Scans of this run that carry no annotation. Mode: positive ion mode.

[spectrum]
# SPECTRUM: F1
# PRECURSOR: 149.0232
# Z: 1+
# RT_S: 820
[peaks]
59.049 45
73.065 74
80.006 6
131.902 6
149.023 100

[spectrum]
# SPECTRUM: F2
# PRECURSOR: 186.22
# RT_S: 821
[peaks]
57.070 9
69.045 98
71.085 6
75.026 33
109.065 4
109.943 4
143.063 52
144.064 8
145.059 24
167.100 70
168.102 28
169.097 4
186.222 100

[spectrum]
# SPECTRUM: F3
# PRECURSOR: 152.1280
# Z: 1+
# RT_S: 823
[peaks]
73.065 100
78.999 6
88.004 4
89.060 69
96.120 3
115.964 4
117.091 22
135.101 44

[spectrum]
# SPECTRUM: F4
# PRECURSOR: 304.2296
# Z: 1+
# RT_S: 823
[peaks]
69.916 6
75.026 13
222.280 6
223.943 8
286.219 100
287.225 11
304.231 44

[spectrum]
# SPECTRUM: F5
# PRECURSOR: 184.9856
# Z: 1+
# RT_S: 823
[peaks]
69.045 25
75.026 28
143.063 62
167.099 100
169.079 8

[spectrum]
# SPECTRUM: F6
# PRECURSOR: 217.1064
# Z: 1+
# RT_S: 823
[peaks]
83.049 9
111.044 25
131.169 5
135.829 5
155.070 45
173.081 38
217.105 100

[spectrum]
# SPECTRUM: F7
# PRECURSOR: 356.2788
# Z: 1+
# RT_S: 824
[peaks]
54.894 5
64.922 5
65.013 5
68.004 5
73.031 5
114.110 6
118.078 21
161.096 100
172.160 7
176.119 28
177.091 36
249.184 80

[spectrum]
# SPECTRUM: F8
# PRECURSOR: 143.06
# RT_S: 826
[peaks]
69.045 52
75.026 14
102.889 9
113.998 10
143.063 100

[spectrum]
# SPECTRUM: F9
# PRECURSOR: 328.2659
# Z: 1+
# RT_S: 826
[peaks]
75.026 100
89.042 5
93.037 9
117.073 14
286.219 12
304.231 6

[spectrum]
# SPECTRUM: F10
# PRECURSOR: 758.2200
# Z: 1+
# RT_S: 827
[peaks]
73.047 57
91.057 7
149.045 81
167.055 8
209.011 9
221.084 48
223.063 3
225.042 22
227.022 3
239.095 15
268.979 3
281.051 100
282.051 9
285.009 11
299.061 56
300.061 3
326.965 7
341.017 39
342.017 3
344.976 11
355.070 11
359.027 23
415.037 4

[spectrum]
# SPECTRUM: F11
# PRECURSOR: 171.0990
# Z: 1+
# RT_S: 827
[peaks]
54.002 4
54.990 5
64.047 6
72.044 10
87.102 6
89.071 9
171.099 100

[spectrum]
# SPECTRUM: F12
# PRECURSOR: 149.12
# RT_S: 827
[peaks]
51.996 5
59.049 36
59.052 7
62.044 5
73.065 100
80.931 6
100.077 6
121.029 10
140.050 8

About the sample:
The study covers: Bacteria, Fungi
Instrument: Q Exactive Plus
Study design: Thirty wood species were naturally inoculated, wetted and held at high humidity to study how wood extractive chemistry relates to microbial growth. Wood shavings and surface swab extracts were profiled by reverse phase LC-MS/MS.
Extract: ethanol swab extract
Material: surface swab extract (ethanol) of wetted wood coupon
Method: reverse phase LC-MS/MS, Q Exactive Plus
Dataset: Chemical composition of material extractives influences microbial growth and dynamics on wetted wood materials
